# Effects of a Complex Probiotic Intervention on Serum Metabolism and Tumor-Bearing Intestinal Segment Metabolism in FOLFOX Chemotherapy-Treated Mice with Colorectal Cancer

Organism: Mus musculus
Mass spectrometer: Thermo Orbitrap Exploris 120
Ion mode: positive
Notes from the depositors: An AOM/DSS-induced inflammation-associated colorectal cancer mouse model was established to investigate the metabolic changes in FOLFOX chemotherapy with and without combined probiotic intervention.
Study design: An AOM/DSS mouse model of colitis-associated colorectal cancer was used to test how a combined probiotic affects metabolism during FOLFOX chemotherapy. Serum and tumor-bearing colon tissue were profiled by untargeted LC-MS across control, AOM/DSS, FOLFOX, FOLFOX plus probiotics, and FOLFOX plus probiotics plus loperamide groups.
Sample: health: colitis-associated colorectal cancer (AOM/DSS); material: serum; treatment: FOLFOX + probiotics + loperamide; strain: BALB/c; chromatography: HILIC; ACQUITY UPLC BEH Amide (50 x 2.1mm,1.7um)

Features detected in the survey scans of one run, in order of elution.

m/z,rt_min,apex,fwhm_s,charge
869.080,1.22,3.6e5,12,-
337.050,1.22,3.5e5,13,-
1110.592,1.22,3.5e5,15,-
1037.077,1.22,3.4e5,10,1
417.555,1.22,3.4e5,19,-
549.064,1.22,3.4e5,13,-
872.575,1.22,3.1e5,19,-
737.104,1.22,2.8e5,12,-
183.034,1.22,2.8e5,15,-
712.568,1.22,2.7e5,14,-
722.016,1.22,2.6e5,20,-
714.029,1.22,2.4e5,22,-
341.008,1.22,2.3e5,19,-
311.548,1.22,2.2e5,10,-
473.553,1.22,2.0e5,6,-
346.038,1.22,1.9e5,15,-
78.564,1.22,1.8e5,17,-
601.070,1.22,1.7e5,19,-
909.408,1.22,1.7e5,26,-
728.005,1.22,1.7e5,14,-
554.556,1.22,1.7e5,13,-
882.544,1.22,1.7e5,10,-
1116.082,1.22,1.6e5,18,-
207.071,1.22,1.4e5,7,-
484.301,1.22,1.4e5,6,-
288.041,1.22,1.4e5,5,-
178.040,1.22,1.3e5,16,-
143.064,1.22,1.3e5,3,-
98.096,1.22,1.3e5,49,-
180.037,1.22,1.2e5,11,-
452.395,1.22,1.2e5,27,-
512.415,1.22,1.2e5,18,-
448.050,1.23,2.9e6,19,-
79.230,1.23,2.0e6,19,-
872.076,1.23,1.8e6,19,-
79.008,1.23,1.6e6,15,-
79.452,1.23,1.6e6,14,-
115.063,1.23,1.2e6,7,-
289.041,1.23,1.2e6,23,-
450.048,1.23,1.1e6,19,-
395.047,1.23,1.1e6,18,-
79.674,1.23,8.5e5,10,-
982.077,1.23,6.8e5,19,1
656.069,1.23,6.4e5,19,-
1115.584,1.23,6.2e5,15,1
418.553,1.23,4.6e5,18,-
978.083,1.23,4.4e5,17,-
873.574,1.23,3.7e5,10,1
79.896,1.23,3.5e5,19,-
876.565,1.23,2.7e5,9,1
715.146,1.23,2.3e5,18,-
980.745,1.23,2.2e5,15,-
725.528,1.23,1.9e5,12,-
416.556,1.23,1.8e5,20,-
715.129,1.23,1.8e5,13,-
347.000,1.23,1.8e5,21,-
343.041,1.23,1.7e5,9,-
997.081,1.23,1.7e5,22,-
313.545,1.23,1.7e5,14,-
199.970,1.23,1.6e5,13,-
1085.419,1.23,1.5e5,8,-
456.404,1.23,1.4e5,14,-
758.222,1.23,1.3e5,29,-
820.404,1.23,1.3e5,9,-
269.074,1.23,1.3e5,3,-
1198.085,1.24,3.3e6,19,-
1188.100,1.24,1.6e6,19,-
344.041,1.24,1.3e6,16,-
503.051,1.24,8.6e5,21,-
878.067,1.24,5.4e5,18,-
1186.103,1.24,4.6e5,19,-
1031.086,1.24,3.9e5,11,1
1118.578,1.24,2.6e5,10,-
552.560,1.24,2.5e5,16,-
250.105,1.24,2.5e5,3,-
997.746,1.24,2.4e5,18,-
365.550,1.24,2.2e5,20,-
421.549,1.24,2.0e5,12,-
883.540,1.24,1.7e5,11,-
724.013,1.24,1.5e5,20,-
248.185,1.24,1.4e5,4,-
818.074,1.24,1.3e5,7,-
205.086,1.24,1.2e5,5,-
132.233,1.24,9.5e4,15,-
1190.096,1.25,3.3e6,19,-
819.073,1.25,1.6e6,18,1
660.063,1.25,1.2e6,19,-
979.081,1.25,5.9e5,22,-
181.053,1.25,5.1e5,7,-
1035.080,1.25,4.8e5,17,1
720.018,1.25,4.6e5,21,-
664.058,1.25,4.5e5,15,-
684.202,1.25,4.3e5,65,-
341.044,1.25,4.3e5,17,-
714.981,1.25,2.1e5,19,-
105.090,1.25,1.9e5,11,-
132.677,1.25,1.8e5,17,-
536.165,1.25,1.6e5,35,-
1086.752,1.25,1.6e5,11,-
976.085,1.25,1.4e5,19,-
1113.087,1.25,1.4e5,21,-
980.579,1.25,1.2e5,9,-
910.740,1.25,1.2e5,5,-
1030.089,1.25,1.1e5,7,-
268.104,1.26,3.7e5,6,-
420.550,1.26,3.7e5,14,-
472.555,1.26,2.4e5,20,-
977.085,1.26,2.3e5,14,-
714.997,1.26,2.0e5,13,-
880.064,1.26,1.9e5,13,-
715.564,1.26,1.9e5,17,-
364.551,1.26,1.8e5,15,-
822.069,1.26,1.5e5,14,-
132.455,1.26,1.5e5,19,-
80.118,1.26,9.7e4,10,-
609.057,1.27,6.0e5,19,-
553.559,1.27,2.4e5,12,-
622.407,1.27,1.6e5,23,-
132.899,1.27,1.5e5,17,-
555.556,1.27,1.4e5,8,-
1119.576,1.27,1.4e5,19,-
1090.081,1.27,1.3e5,9,-
213.077,1.27,1.1e5,15,-
133.121,1.27,1.1e5,14,-
1199.086,1.29,4.5e5,19,-
136.048,1.29,3.3e5,6,-
984.073,1.29,2.9e5,20,-
714.566,1.29,2.1e5,17,-
1086.087,1.29,1.8e5,17,-
366.548,1.29,1.7e5,20,-
112.050,1.30,8.6e5,8,-
86.096,1.30,5.9e5,3,-
258.108,1.30,5.7e5,7,-
610.184,1.30,4.9e5,66,-
259.092,1.30,2.0e5,5,-
981.411,1.30,1.8e5,9,-
1088.750,1.30,1.7e5,18,-
454.389,1.30,1.7e5,15,-
819.738,1.30,1.6e5,4,-
927.075,1.30,1.6e5,24,1
179.037,1.30,1.2e5,5,-
505.048,1.31,2.6e5,21,-
310.550,1.31,1.6e5,13,-
351.216,1.31,1.4e5,5,-
84.510,1.31,8.0e4,6,-
713.002,1.32,2.4e5,13,-
452.373,1.32,1.5e5,12,-
470.558,1.32,1.1e5,11,-
885.538,1.32,1.1e5,5,-
165.066,1.32,9.7e4,4,-
263.103,1.33,6.0e5,4,-
908.743,1.33,1.5e5,15,-
1000.409,1.33,1.4e5,21,-
1068.417,1.33,1.3e5,7,-
318.214,1.33,1.3e5,9,-
187.225,1.33,1.2e5,21,-
394.048,1.33,1.2e5,17,-
101.071,1.33,7.7e4,5,-
143.081,1.34,2.4e5,5,-
954.578,1.34,1.3e5,21,-
1195.585,1.34,1.2e5,7,-
307.107,1.35,1.2e5,5,-
730.735,1.35,1.1e5,6,-
270.112,1.35,9.7e4,5,-
79.563,1.35,7.4e4,6,-
448.342,1.36,1.7e6,14,1
450.358,1.36,1.9e5,18,-
208.154,1.36,1.0e5,3,-
982.576,1.36,1.0e5,4,-
344.227,1.36,9.4e4,14,-
746.606,1.36,8.7e4,7,-
142.086,1.37,1.5e5,17,-
1071.080,1.37,1.4e5,8,-
1069.750,1.39,1.4e5,19,-
731.399,1.39,1.3e5,9,-
775.574,1.41,8.9e5,15,-
777.590,1.41,4.2e5,27,1
910.074,1.41,1.9e5,21,-
910.740,1.41,1.6e5,8,-
982.742,1.41,1.1e5,7,-
805.719,1.41,1.0e5,3,-
828.607,1.42,1.4e5,13,-
996.416,1.42,1.4e5,13,-
279.232,1.42,1.0e5,7,-
548.067,1.42,8.6e4,5,-
226.082,1.43,2.6e6,7,1
428.374,1.43,2.0e6,13,1
831.637,1.43,8.1e5,15,-
90.521,1.43,4.8e5,4,-
208.071,1.43,1.6e5,5,-
840.701,1.43,1.6e5,14,-
979.414,1.43,1.5e5,25,-
89.402,1.43,7.6e4,5,-
804.609,1.44,1.7e6,13,-
776.578,1.44,4.3e5,15,-
89.625,1.44,3.4e5,15,-
204.086,1.44,1.8e5,17,-
165.066,1.44,1.1e5,7,-
1029.090,1.44,9.6e4,13,-
90.410,1.45,1.2e6,5,-
